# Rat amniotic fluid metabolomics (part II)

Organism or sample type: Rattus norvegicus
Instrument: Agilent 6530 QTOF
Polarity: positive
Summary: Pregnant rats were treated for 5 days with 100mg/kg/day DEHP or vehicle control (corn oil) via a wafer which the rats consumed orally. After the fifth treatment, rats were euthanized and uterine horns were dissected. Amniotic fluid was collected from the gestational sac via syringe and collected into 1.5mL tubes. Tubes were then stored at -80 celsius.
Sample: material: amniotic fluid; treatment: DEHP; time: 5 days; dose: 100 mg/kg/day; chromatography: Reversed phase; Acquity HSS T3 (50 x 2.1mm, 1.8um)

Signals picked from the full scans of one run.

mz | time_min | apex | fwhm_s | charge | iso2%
395.223 | 25.87 | 1.9e3 | 23 | - | -
133.967 | 25.88 | 2.1e3 | 4 | - | -
295.195 | 25.90 | 3.0e3 | 38 | - | -
309.209 | 25.90 | 2.8e3 | 24 | - | -
178.950 | 25.90 | 2.6e3 | 191 | - | -
426.796 | 25.90 | 2.1e3 | 10 | 2 | -
341.241 | 25.91 | 3.0e3 | 5 | 2 | -
205.988 | 25.93 | 2.3e3 | 52 | - | -
214.983 | 25.93 | 2.2e3 | 20 | - | -
715.528 | 25.94 | 5.3e3 | 6 | 1 | -
158.994 | 25.94 | 2.5e3 | 7 | - | -
304.946 | 25.94 | 2.1e3 | 5 | - | -
295.192 | 25.95 | 2.7e3 | 5 | - | -
411.810 | 25.95 | 2.4e3 | 6 | 2 | -
305.017 | 25.95 | 2.7e3 | 13 | - | -
127.956 | 25.96 | 9.8e3 | 27 | - | -
127.980 | 25.96 | 6.3e3 | 13 | - | -
270.935 | 25.96 | 2.9e3 | 97 | - | -
168.016 | 25.96 | 1.9e3 | 37 | - | -
141.963 | 25.97 | 8.2e3 | 66 | - | -
603.498 | 25.97 | 2.8e3 | 6 | 1 | -
419.308 | 25.97 | 1.8e3 | 8 | 2 | -
587.548 | 25.98 | 3.9e3 | 5 | 1 | -
323.230 | 25.98 | 1.9e3 | 9 | - | -
142.031 | 25.98 | 1.8e3 | 33 | - | -
927.739 | 25.99 | 2.7e3 | 86 | - | -
336.223 | 25.99 | 2.4e3 | 73 | - | -
170.988 | 25.99 | 2.1e3 | 12 | - | -
128.980 | 25.99 | 2.0e3 | 6 | - | -
191.022 | 25.99 | 1.9e3 | 16 | - | -
117.956 | 26.00 | 2.8e3 | 32 | - | -
644.510 | 26.00 | 2.2e3 | 6 | - | -
290.930 | 26.00 | 2.0e3 | 4 | - | -
393.292 | 26.00 | 1.8e3 | 5 | - | -
925.725 | 26.00 | 5.7e3 | 61 | - | -
561.399 | 26.00 | 4.5e3 | 4 | - | -
649.450 | 26.00 | 4.4e3 | 3 | 1 | -
143.029 | 26.00 | 4.3e3 | 4 | - | -
595.382 | 26.00 | 3.4e3 | 4 | - | -
737.505 | 26.00 | 3.3e3 | 3 | - | -
473.344 | 26.00 | 3.2e3 | 4 | - | -
683.439 | 26.00 | 2.7e3 | 5 | 1 | -
507.331 | 26.00 | 2.5e3 | 4 | 1 | -
429.318 | 26.00 | 2.2e3 | 5 | - | -
616.564 | 26.01 | 7.1e3 | 5 | - | -
551.359 | 26.01 | 2.9e3 | 5 | - | -
318.949 | 26.01 | 2.2e3 | 14 | - | -
136.063 | 26.01 | 2.2e3 | 46 | - | -
329.242 | 26.02 | 2.7e3 | 6 | - | -
619.495 | 26.05 | 2.0e3 | 4 | 1 | -
100.962 | 26.05 | 1.8e3 | 28 | - | -
304.261 | 26.06 | 2.6e3 | 52 | - | -
692.552 | 26.06 | 2.4e3 | 4 | - | -
155.129 | 26.06 | 2.1e3 | 5 | - | -
424.818 | 26.07 | 2.7e3 | 6 | 2 | -
810.666 | 26.07 | 1.8e3 | 5 | - | -
780.590 | 26.08 | 3.9e3 | 7 | 1 | 26
178.951 | 26.08 | 2.5e3 | 10 | - | -
730.575 | 26.09 | 3.9e3 | 8 | 1 | 24
171.099 | 26.09 | 1.8e3 | 7 | - | -
127.980 | 26.10 | 6.2e3 | 8 | - | -
409.772 | 26.10 | 4.5e3 | 8 | 2 | -
144.066 | 26.10 | 2.9e3 | 2 | - | -
904.744 | 26.11 | 9.4e3 | 71 | - | -
671.574 | 26.11 | 9.2e3 | 46 | - | -
384.766 | 26.11 | 5.0e3 | 7 | 2 | -
926.732 | 26.12 | 4.5e3 | 60 | - | -
309.210 | 26.12 | 2.7e3 | 26 | - | -
748.620 | 26.13 | 1.8e3 | 8 | 1 | -
665.512 | 26.15 | 1.0e4 | 6 | 1 | 16
128.977 | 26.15 | 2.5e3 | 18 | - | -
813.684 | 26.15 | 2.4e3 | 9 | 1 | 24
214.985 | 26.15 | 2.3e3 | 12 | - | -
157.083 | 26.15 | 2.0e3 | 80 | - | -
426.319 | 26.15 | 3.4e3 | 7 | 2 | -
272.947 | 26.16 | 3.7e3 | 47 | - | -
229.938 | 26.17 | 2.6e3 | 4 | - | -
673.584 | 26.17 | 2.1e3 | 37 | - | -
182.970 | 26.18 | 3.9e3 | 81 | - | -
305.018 | 26.18 | 2.4e3 | 7 | - | -
395.222 | 26.19 | 2.1e3 | 29 | - | -
159.983 | 26.20 | 4.4e3 | 301 | 1 | -
214.986 | 26.20 | 2.4e3 | 5 | - | -
143.028 | 26.21 | 2.9e3 | 9 | - | -
629.512 | 26.21 | 2.6e3 | 7 | - | -
158.997 | 26.21 | 2.3e3 | 3 | - | -
170.987 | 26.21 | 2.0e3 | 16 | - | -
723.600 | 26.21 | 1.9e3 | 32 | 1 | -
370.354 | 26.22 | 1.9e3 | 16 | - | -
167.064 | 26.23 | 5.4e3 | 33 | - | -
672.578 | 26.23 | 4.8e3 | 46 | - | -
905.751 | 26.25 | 5.9e3 | 82 | - | -
369.353 | 26.25 | 4.8e3 | 30 | - | -
323.230 | 26.25 | 1.8e3 | 23 | - | -
144.065 | 26.26 | 2.9e3 | 5 | - | -
167.067 | 26.28 | 4.6e3 | 10 | - | -
360.324 | 26.28 | 4.2e3 | 42 | - | -
304.949 | 26.28 | 2.0e3 | 7 | - | -
304.253 | 26.29 | 3.2e3 | 4 | - | -
127.980 | 26.30 | 6.1e3 | 5 | - | -
